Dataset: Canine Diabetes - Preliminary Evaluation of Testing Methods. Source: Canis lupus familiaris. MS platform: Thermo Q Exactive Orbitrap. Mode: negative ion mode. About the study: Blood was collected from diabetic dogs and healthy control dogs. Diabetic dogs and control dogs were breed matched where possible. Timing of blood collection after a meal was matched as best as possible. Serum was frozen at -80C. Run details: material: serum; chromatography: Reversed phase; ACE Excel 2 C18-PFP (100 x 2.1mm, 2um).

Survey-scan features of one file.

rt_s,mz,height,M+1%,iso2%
590,365.067,5.3e4,-,-
590,126.031,4.3e4,-,-
591,307.032,1.9e5,14,-
591,223.095,1.6e5,-,-
591,357.101,6.3e4,-,-
592,247.010,1.7e5,10,7
592,229.018,1.2e5,10,-
592,180.900,9.9e4,-,-
593,397.179,4.6e5,25,32
593,215.038,3.7e5,10,5
593,475.195,2.1e5,-,-
593,214.145,1.1e5,-,-
593,258.974,8.6e4,-,-
593,294.044,6.3e4,-,-
593,123.056,4.3e4,-,-
593,136.910,4.0e4,-,-
593,234.077,3.9e4,-,-
594,207.070,2.0e5,13,8
594,131.036,1.1e5,-,-
594,120.057,1.0e5,-,-
594,211.098,9.6e4,-,-
594,140.047,7.5e4,-,-
594,530.279,4.3e4,-,-
595,183.066,1.3e5,10,-
595,151.040,1.1e5,-,-
595,281.010,1.1e5,-,-
595,146.923,7.5e4,-,-
595,133.065,5.4e4,-,-
595,128.960,4.4e4,-,-
595,189.932,3.5e4,-,-
595,298.888,4.0e5,7,4
595,321.044,2.3e5,20,-
595,225.113,1.4e5,-,-
595,496.274,9.4e4,31,-
595,336.657,3.4e4,-,-
595,91.030,3.4e4,-,-
596,213.113,3.4e5,-,-
596,512.269,2.2e5,-,-
596,343.212,1.3e5,-,-
596,415.143,5.3e4,-,-
596,242.997,5.0e4,-,-
596,97.040,3.5e4,-,-
597,290.994,1.8e5,-,-
597,225.023,1.5e5,-,-
597,209.037,1.3e5,-,-
597,226.027,6.7e4,-,-
597,347.045,6.4e4,-,-
597,226.006,5.3e4,-,-
597,199.098,4.9e4,-,-
597,352.964,4.3e4,-,-
598,347.125,4.2e5,-,-
598,644.243,3.0e5,33,-
598,170.871,3.0e5,-,-
598,140.043,2.9e5,-,-
598,178.051,2.5e5,-,-
598,172.868,1.9e5,-,-
598,572.243,1.9e5,34,37
598,126.881,1.7e5,-,-
598,650.258,1.6e5,-,-
598,241.108,1.2e5,-,-
598,128.878,1.0e5,-,-
598,79.954,7.6e4,-,-
598,262.018,7.0e4,-,-
598,134.061,6.7e4,-,-
598,116.035,5.2e4,-,-
598,712.232,4.7e4,-,-
598,257.139,3.5e4,-,-
599,166.833,2.7e5,-,-
599,163.839,1.8e5,-,-
599,187.861,1.7e5,-,-
599,170.833,1.3e5,-,-
599,513.272,1.0e5,-,-
599,738.295,9.4e4,-,-
599,288.091,8.5e4,-,-
599,614.207,8.0e4,-,-
599,168.836,7.9e4,-,-
599,108.020,7.6e4,-,-
599,172.831,6.6e4,-,-
599,141.031,5.5e4,-,-
599,229.054,3.4e5,18,-
599,214.145,3.1e5,-,-
599,143.050,2.6e5,10,-
599,93.034,1.6e5,-,-
599,255.160,1.4e5,-,-
599,149.047,8.1e4,-,-
599,175.062,7.9e4,-,-
599,205.012,7.1e4,-,-
599,110.025,5.4e4,-,-
600,239.002,4.8e5,14,-
600,107.050,3.6e5,-,-
600,326.125,3.5e5,-,-
600,318.092,2.8e5,-,-
600,378.095,2.3e5,-,-
600,222.113,1.6e5,-,-
600,232.968,1.0e5,-,-
600,193.090,9.9e4,-,-
600,309.007,9.0e4,-,-
600,195.070,7.5e4,-,-
601,228.160,3.8e5,-,-
601,338.078,3.7e5,-,-
